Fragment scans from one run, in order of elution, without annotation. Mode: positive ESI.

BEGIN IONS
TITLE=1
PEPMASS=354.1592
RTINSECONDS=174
85.0341 136
130.0674 585
134.0597 204
150.0583 999
152.0759 878
159.0961 204
163.0970 272
181.0978 204
207.0884 204
225.1035 540
249.1123 204
263.1229 204
267.1298 272
275.1247 340
280.1382 204
281.1340 460
292.1596 272
293.1429 272
END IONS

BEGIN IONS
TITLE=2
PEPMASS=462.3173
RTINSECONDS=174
44.0504 289
58.9691 145
67.0264 145
73.0504 145
147.0761 289
152.0741 289
159.0979 145
163.0952 145
167.1548 145
224.9222 145
243.1944 145
280.1358 145
281.1435 145
293.1333 145
323.8806 145
341.0272 999
358.2701 145
392.1564 289
END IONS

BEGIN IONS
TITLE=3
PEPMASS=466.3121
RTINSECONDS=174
44.0486 127
60.0848 63
62.0573 63
67.0552 63
96.0907 63
104.1036 63
106.0006 63
123.1248 63
125.0032 63
184.0830 999
199.9552 63
217.9542 63
218.2406 63
225.2047 63
229.7641 63
325.2884 484
341.0376 127
466.3107 253
END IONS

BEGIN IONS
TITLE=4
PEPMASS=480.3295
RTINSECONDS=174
44.0514 411
62.0606 84
109.1064 23
155.0154 50
265.2610 28
308.3005 73
339.3035 999
END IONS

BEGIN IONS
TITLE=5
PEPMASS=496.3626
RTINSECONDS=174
86.0988 32
104.1107 691
184.0811 999
478.3475 99
496.3631 586
END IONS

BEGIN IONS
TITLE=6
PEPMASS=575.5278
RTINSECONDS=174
86.0988 29
104.1107 505
184.0811 888
313.2853 46
478.3506 194
496.3631 999
575.5287 90
END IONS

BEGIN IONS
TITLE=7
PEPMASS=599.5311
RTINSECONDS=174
109.1064 101
119.0898 101
121.1059 151
133.1127 50
135.1194 50
148.1432 50
166.0682 151
178.0619 101
203.1835 101
239.2480 101
313.2853 850
343.0858 101
361.1087 479
362.1002 151
367.2934 151
575.3534 151
575.5287 561
599.5261 999
END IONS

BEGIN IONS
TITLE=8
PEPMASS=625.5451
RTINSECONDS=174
57.0733 57
67.0529 57
81.0704 57
83.0872 57
91.0597 57
95.0904 57
97.1017 57
117.0740 57
131.0904 57
147.1153 57
203.1815 57
233.1937 57
265.2610 85
269.2356 57
313.2853 113
339.3035 148
599.5192 167
625.5452 999
END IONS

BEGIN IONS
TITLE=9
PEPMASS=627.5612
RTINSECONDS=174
49.0471 62
77.8807 62
91.0516 62
95.0931 62
117.0710 62
131.0952 62
151.1449 62
179.0234 62
191.1707 62
203.1855 62
208.1677 62
213.7730 62
260.0294 62
267.2699 187
339.3009 250
341.3153 187
625.5487 440
627.5574 999
END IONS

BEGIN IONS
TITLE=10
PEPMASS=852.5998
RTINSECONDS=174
61.0495 41
63.0699 41
64.9714 41
77.1124 41
86.9943 41
87.0979 41
109.1182 41
116.9615 41
120.9312 41
125.8894 41
135.0459 83
138.0759 41
179.9158 41
184.0811 41
341.3283 83
460.9335 83
575.5253 999
627.5539 208
END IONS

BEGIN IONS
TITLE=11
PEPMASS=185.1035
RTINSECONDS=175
58.0703 45
82.0718 416
110.0699 999
END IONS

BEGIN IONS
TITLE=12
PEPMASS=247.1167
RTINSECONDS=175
54.0420 34
58.0746 68
82.0718 164
100.0864 34
110.0685 999
118.0720 34
130.0689 51
132.0881 51
136.0635 68
142.0676 51
146.0636 85
159.0959 124
170.0653 34
188.0818 51
END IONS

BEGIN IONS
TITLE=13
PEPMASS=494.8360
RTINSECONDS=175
60.0826 21
86.0974 94
87.1005 21
104.1092 627
105.1125 74
125.0046 35
166.0680 28
184.0790 999
185.0833 152
258.1245 21
259.1280 21
311.2758 21
312.2759 35
476.3297 56
477.3363 79
END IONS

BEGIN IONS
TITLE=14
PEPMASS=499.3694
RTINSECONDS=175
60.0826 34
86.1000 172
104.1092 884
105.1139 409
106.1148 69
125.0030 69
179.0439 69
184.0809 999
185.0833 216
186.0808 242
187.0944 69
316.2896 69
476.3481 69
477.3301 137
481.3609 103
494.3419 172
495.3455 233
499.3666 578
END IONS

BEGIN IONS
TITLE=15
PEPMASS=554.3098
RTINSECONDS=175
64.0098 24
96.9161 24
104.1106 999
105.1125 24
134.9151 24
136.0668 24
140.8607 24
177.0449 24
184.0828 48
185.0814 24
186.0808 24
192.9370 24
242.0361 48
325.3691 48
457.2232 71
499.3635 95
536.2983 48
548.1413 48
END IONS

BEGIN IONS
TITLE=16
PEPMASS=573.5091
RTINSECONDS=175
43.9795 500
48.0755 500
101.9580 500
104.1163 500
111.1163 999
213.9680 500
219.2172 999
246.1353 500
247.2721 500
262.0659 500
263.0634 500
270.0500 500
311.2684 500
355.8054 500
362.1024 500
363.0953 500
425.9532 999
536.2853 999
END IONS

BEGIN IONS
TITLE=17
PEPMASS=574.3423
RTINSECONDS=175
86.0987 81
104.1106 419
176.8448 27
182.0899 108
184.0752 27
184.9801 27
191.0928 27
202.9890 27
223.1277 27
262.0614 548
263.0451 27
264.0513 27
313.2825 135
334.6723 27
349.6503 27
357.8628 27
556.3383 54
574.3453 999
END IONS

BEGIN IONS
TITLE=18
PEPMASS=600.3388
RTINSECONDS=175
86.1013 45
103.0393 45
105.0736 91
111.1267 45
135.0833 45
152.8132 45
166.0662 91
184.0790 45
266.1060 91
285.0139 91
288.0517 91
313.2924 182
314.2883 227
344.0909 136
361.1056 91
362.1078 999
364.1136 91
574.3351 587
END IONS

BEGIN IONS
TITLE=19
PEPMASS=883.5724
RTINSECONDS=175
112.9026 66
206.8011 66
257.9936 66
284.8620 132
289.9008 66
311.2436 66
313.2825 66
339.2953 199
353.6534 66
367.2661 66
404.3105 66
417.0091 66
417.1870 66
430.1168 132
575.5348 462
623.5320 999
760.6242 329
883.5756 389
END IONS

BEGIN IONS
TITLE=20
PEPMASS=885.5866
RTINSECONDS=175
124.0433 71
152.0670 71
194.8763 71
213.0398 71
222.0667 71
288.3165 71
313.2751 71
339.3005 142
476.2530 71
477.9874 71
483.7473 71
550.5722 71
564.9468 71
606.5485 71
623.5286 142
625.5339 999
654.5841 71
885.5903 213
END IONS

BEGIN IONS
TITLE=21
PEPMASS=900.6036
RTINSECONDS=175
121.8601 50
163.9469 101
218.2258 50
269.0647 50
273.8554 50
307.3533 50
311.2709 50
313.2800 50
440.5349 50
482.7154 50
494.9295 50
500.8689 50
537.2979 50
538.9965 50
555.9041 50
601.5540 50
623.5356 999
625.5480 151
END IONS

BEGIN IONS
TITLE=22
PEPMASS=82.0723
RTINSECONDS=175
41.0225 999
42.0377 500
45.9033 428
46.0634 428
47.0038 428
47.9995 428
49.0500 428
50.0600 428
52.0289 999
53.0169 428
54.0410 999
55.9324 428
56.9650 428
62.8881 428
65.0960 428
71.0463 428
75.9236 428
76.0326 428
END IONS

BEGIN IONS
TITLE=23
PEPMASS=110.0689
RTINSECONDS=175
52.0300 70
54.0431 527
58.0703 99
82.0718 999
86.0674 21
END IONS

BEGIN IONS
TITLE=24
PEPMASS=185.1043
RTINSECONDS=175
58.0714 55
82.0730 459
110.0685 999
END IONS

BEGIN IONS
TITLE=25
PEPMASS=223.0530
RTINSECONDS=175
54.0420 29
58.0703 75
82.0730 317
110.0685 999
END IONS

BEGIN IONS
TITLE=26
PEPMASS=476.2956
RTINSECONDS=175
81.0779 156
111.0659 156
133.0817 156
164.0134 156
166.0173 156
190.0994 156
196.1753 156
285.9898 156
301.1758 134
313.0736 156
313.2875 312
332.9417 156
335.2819 156
415.2403 312
417.2617 312
426.6612 156
433.2499 999
458.2876 156
END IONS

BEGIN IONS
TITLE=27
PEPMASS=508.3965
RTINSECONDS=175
44.0504 395
54.9362 53
62.0594 107
81.0703 53
83.0871 107
86.0987 107
104.1077 999
122.8316 53
125.0030 53
155.0170 107
184.0847 379
336.3352 160
367.3388 932
415.2460 107
433.2528 107
476.3297 107
490.3535 107
508.3920 735
END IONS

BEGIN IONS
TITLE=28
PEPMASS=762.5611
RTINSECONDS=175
146.9669 39
153.9724 39
156.9935 39
158.0359 39
158.1737 39
178.1874 39
184.0809 78
194.9940 39
211.1364 39
277.8819 39
293.2605 39
296.1460 39
300.0769 39
367.3388 117
422.8004 78
508.4016 78
576.5298 157
577.5358 999
END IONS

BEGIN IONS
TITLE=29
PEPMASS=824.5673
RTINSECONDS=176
190.8694 185
199.0061 92
206.0136 92
230.2050 92
242.0208 92
243.1897 92
246.0383 92
254.1211 185
344.7012 185
547.4966 999
570.2637 185
577.5595 277
621.6945 185
625.5410 185
639.5625 462
651.5494 185
657.3340 277
824.5690 277
END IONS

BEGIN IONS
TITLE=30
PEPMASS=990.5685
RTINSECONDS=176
172.1112 101
177.2244 101
190.1207 101
192.1238 101
192.2387 101
214.9085 101
226.2813 101
236.1515 101
237.1200 101
246.1221 101
385.2954 303
385.4692 202
459.3111 202
478.1349 101
508.3065 303
524.8647 202
831.5288 202
990.5543 999
END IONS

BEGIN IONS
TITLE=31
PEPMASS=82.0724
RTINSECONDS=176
41.0215 500
42.0386 500
43.9078 428
45.9280 428
46.0557 428
50.0192 428
50.9429 500
51.8942 428
52.0340 428
54.0440 999
54.9664 428
59.0262 428
59.9345 428
63.9198 428
67.0412 428
69.0467 428
71.8802 428
72.9326 428
END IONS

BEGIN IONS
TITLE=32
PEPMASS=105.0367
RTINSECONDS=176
43.0174 120
44.0513 120
45.0541 120
46.9248 120
50.0192 120
50.8947 120
51.0261 279
51.9276 120
53.0414 139
54.0409 139
54.9320 120
57.9311 120
58.0670 139
60.0303 120
62.9694 120
64.0277 120
70.9787 139
77.0420 999
END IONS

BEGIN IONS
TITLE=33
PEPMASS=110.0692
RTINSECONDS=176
52.0279 64
54.0430 599
58.0713 165
82.0717 999
END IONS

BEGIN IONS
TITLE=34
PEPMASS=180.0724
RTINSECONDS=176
45.0333 24
52.0319 24
53.0394 49
54.0420 80
58.0713 47
77.0395 604
80.0535 24
82.0717 54
105.0360 999
110.0772 50
137.1129 24
END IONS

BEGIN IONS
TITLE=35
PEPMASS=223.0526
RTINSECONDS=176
53.0404 200
56.9406 200
65.9662 400
67.9835 599
77.0420 599
80.0837 200
81.0247 200
98.9759 200
105.0375 999
110.0728 200
112.0574 400
120.0916 200
120.9201 200
121.0314 200
149.0269 799
165.0462 400
187.9718 400
207.0455 400
END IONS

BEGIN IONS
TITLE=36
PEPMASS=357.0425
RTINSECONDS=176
51.0041 200
60.0891 200
99.1143 200
107.0985 200
128.1000 200
131.8297 200
132.1623 200
145.0851 200
160.2056 200
187.9834 200
190.0101 400
190.1748 200
198.9822 200
205.9691 200
207.0354 200
273.0278 400
298.0157 400
315.0259 999
END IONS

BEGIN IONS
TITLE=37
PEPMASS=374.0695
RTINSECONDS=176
66.9665 24
86.0999 24
113.0444 24
116.9704 24
136.8251 24
146.0957 24
166.2110 24
189.0292 24
190.0043 71
196.7720 24
205.9812 24
207.0334 24
273.0209 118
282.7570 47
290.2332 47
298.0909 47
315.0309 999
357.0468 246
END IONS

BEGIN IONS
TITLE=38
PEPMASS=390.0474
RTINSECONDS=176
127.8631 38
129.0561 75
136.0568 38
147.0911 38
187.9737 38
188.0874 38
190.0236 38
205.9872 472
224.0079 38
269.7288 38
273.0116 38
289.3003 38
313.9915 38
315.0284 151
331.0055 999
333.7625 38
349.0038 38
373.0167 151
END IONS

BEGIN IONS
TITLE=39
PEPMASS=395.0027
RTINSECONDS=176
47.9255 78
58.0788 78
168.1571 78
179.9701 78
205.9852 156
227.9904 78
235.9807 78
308.9319 156
309.7649 78
314.9934 78
331.0030 312
335.9690 78
336.1828 156
358.9853 78
373.0004 78
376.9846 391
378.2791 78
395.0078 999
END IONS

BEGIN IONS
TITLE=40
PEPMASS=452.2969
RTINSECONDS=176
44.0504 133
62.0594 34
69.0701 23
81.0715 23
95.0902 34
97.1015 34
99.0822 23
109.1018 23
121.1041 23
123.1214 23
139.1163 23
149.1350 23
216.0697 23
219.2212 34
237.2367 34
280.2717 46
310.3217 23
311.2681 999
END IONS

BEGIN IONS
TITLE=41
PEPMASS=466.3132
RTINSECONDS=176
44.0513 319
62.0638 64
64.0018 64
81.0766 64
95.0847 64
104.1091 829
105.9512 64
111.1251 64
124.0150 64
125.0092 64
184.0826 999
223.0498 128
258.1175 128
294.2960 128
311.2731 532
325.2877 569
448.2847 192
466.3158 493
END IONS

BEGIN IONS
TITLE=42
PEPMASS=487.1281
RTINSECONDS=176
76.0411 240
99.0584 240
151.0565 819
155.0308 599
183.0240 240
184.0788 240
185.0392 862
187.0039 240
189.0214 360
212.0582 240
213.0252 480
243.0514 240
258.0656 240
311.0772 360
325.2877 240
339.0621 999
384.0960 836
414.1066 240
END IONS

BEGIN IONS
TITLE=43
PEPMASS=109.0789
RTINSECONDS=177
40.0196 599
43.9888 171
46.9864 171
51.0231 171
52.0309 200
53.0383 599
53.9738 171
55.0581 200
57.0679 200
57.9354 171
59.0424 171
59.9889 171
60.9978 171
62.9973 171
67.0297 400
81.0664 999
82.0679 400
109.0768 400
END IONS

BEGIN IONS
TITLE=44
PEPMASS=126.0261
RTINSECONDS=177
40.0205 89
41.0071 208
42.0322 104
42.9326 89
44.0522 208
46.9604 89
51.0743 89
54.0347 89
66.0313 208
81.0462 999
82.0246 104
83.0652 104
94.0392 104
95.0258 312
97.0711 104
100.0217 104
100.8823 104
109.0401 664
END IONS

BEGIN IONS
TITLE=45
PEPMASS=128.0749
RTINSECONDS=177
40.0072 37
41.0404 43
43.0294 85
44.0504 43
54.0192 43
55.0602 85
68.0519 43
69.0327 43
70.0664 999
81.0462 43
82.0742 43
82.8937 43
83.0780 43
85.0844 43
86.0647 128
100.0793 171
105.8702 43
109.0431 43
END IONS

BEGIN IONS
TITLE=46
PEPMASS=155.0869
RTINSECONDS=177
40.0187 38
42.0350 28
55.0561 28
67.0320 332
68.0519 47
69.0619 47
70.0664 749
82.0666 992
83.0742 28
100.0793 765
109.0783 999
128.0746 198
END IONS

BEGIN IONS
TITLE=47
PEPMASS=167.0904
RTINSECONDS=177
42.0359 82
53.0394 82
54.0347 123
58.0702 82
65.0370 82
67.0574 303
77.0395 163
80.0498 123
82.0717 204
85.0002 123
94.0678 719
109.0798 204
110.0684 375
113.0056 123
121.0778 362
122.0648 999
149.0698 409
150.0598 460
END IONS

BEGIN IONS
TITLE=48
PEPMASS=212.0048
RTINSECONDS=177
70.0747 250
74.9312 500
76.9297 500
82.0691 500
92.9006 250
94.0706 250
108.0620 250
109.0798 999
110.0610 250
115.9573 500
117.9574 250
122.0726 250
126.1005 250
136.0732 250
137.0027 214
137.8363 214
138.0047 214
187.2211 250
END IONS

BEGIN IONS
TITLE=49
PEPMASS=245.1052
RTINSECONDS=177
40.0232 73
44.0476 73
66.9423 73
70.0688 703
84.0776 73
85.0145 588
86.0973 219
87.0479 73
96.0367 73
98.0552 73
102.0388 999
102.9708 146
104.0302 73
116.0738 475
142.0892 219
156.0457 146
173.9579 146
191.9698 219
END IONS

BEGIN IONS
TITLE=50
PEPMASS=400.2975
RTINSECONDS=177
70.0653 333
77.0444 333
85.0352 333
102.0374 333
109.1106 333
110.0654 333
116.0829 333
129.0609 333
133.0670 999
148.1275 333
165.8923 333
173.0638 333
173.1691 333
215.9561 333
220.2190 333
233.2855 333
281.9800 333
315.8970 333
END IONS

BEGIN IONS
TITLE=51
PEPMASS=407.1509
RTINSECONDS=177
56.9671 22
59.0640 22
60.9484 22
67.9823 22
86.0999 43
107.9992 22
109.0636 22
110.0669 86
179.0587 689
189.1335 43
197.0737 43
223.0540 999
241.0595 65
319.1676 181
336.0308 43
337.1808 43
363.1619 65
366.0735 43
END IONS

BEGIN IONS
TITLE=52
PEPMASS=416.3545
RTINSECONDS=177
44.0382 38
46.0652 38
60.0858 114
71.0877 38
85.0287 927
101.0644 38
103.0421 76
111.0451 114
116.8868 38
123.1214 38
129.0593 114
145.0529 190
179.0644 76
223.0456 114
255.1614 76
333.8395 76
339.2821 76
416.3517 999
END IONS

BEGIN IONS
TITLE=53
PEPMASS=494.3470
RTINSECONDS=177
44.0494 29
86.0960 29
104.1091 875
125.0092 29
184.0788 999
258.1152 29
311.2755 39
353.3228 86
416.3661 49
476.3415 130
494.3415 582
END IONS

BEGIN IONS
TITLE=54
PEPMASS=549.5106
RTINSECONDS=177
57.0700 89
69.0713 89
71.0877 89
81.0753 89
83.0908 89
104.1105 133
109.1018 133
125.1349 89
137.1360 89
184.0807 271
239.2497 89
353.3202 133
432.1328 89
466.8987 89
476.3507 89
489.1463 89
494.3415 349
549.5137 999
END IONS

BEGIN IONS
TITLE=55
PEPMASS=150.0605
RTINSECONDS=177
41.0396 428
44.0513 428
45.0352 428
45.9661 428
48.0414 428
52.8951 500
53.0383 500
65.0438 500
66.0450 500
67.0562 999
70.0641 500
74.0676 500
77.0395 999
79.0608 999
94.0747 999
105.0519 500
121.0314 500
122.0353 999
END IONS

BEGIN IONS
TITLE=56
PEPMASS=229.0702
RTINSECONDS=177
74.9312 500
81.0487 500
82.0666 500
93.0592 500
112.0753 500
121.0005 500
123.0684 500
125.1098 500
135.0538 500
146.9207 999
149.1161 500
150.9736 500
159.0869 500
177.0428 500
181.8471 500
203.8648 500
212.9863 500
229.0675 500
END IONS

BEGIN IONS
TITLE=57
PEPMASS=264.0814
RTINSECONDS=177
56.9682 34
65.9685 51
67.9835 68
72.9614 34
148.0711 34
149.0286 34
152.0461 34
165.0480 34
166.0262 34
179.0588 999
197.0698 34
223.0540 68
241.0508 34
END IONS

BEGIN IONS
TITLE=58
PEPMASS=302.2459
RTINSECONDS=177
56.9671 74
60.0455 148
76.0068 74
81.0538 74
85.0287 999
102.0999 148
123.1198 74
129.1488 74
132.0864 74
136.0650 74
144.1133 74
146.9327 74
179.0531 222
188.0470 74
223.0414 74
243.1456 74
257.1160 74
258.2056 74
END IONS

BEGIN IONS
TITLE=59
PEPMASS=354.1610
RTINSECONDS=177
130.0703 655
150.0563 711
152.0738 999
159.0993 208
163.0949 390
181.1031 113
188.0739 90
207.0819 300
225.0925 573
249.1029 204
263.1247 264
267.1270 357
275.1265 368
279.1247 90
280.1282 90
281.1406 619
292.1518 317
293.1399 312
END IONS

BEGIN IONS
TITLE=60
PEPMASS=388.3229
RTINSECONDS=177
60.0815 87
85.0287 999
89.0616 87
97.1085 87
101.0630 174
103.0435 130
111.0481 174
129.0578 489
130.0719 87
145.0512 174
150.0632 87
159.0976 87
209.2007 87
265.1003 87
267.1292 130
275.1288 87
281.1453 130
292.1518 87
END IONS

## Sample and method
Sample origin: Homo sapiens
Mass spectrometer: ABI Sciex 6600 TripleTOF
Preparation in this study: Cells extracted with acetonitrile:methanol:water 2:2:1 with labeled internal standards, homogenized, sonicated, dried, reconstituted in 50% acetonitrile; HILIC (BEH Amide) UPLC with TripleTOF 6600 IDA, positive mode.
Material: breast cancer cells
Genotype: wild type
Strain: MCF-7
This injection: sample source: MCF-7 cell; treatment: Wild-type
Study: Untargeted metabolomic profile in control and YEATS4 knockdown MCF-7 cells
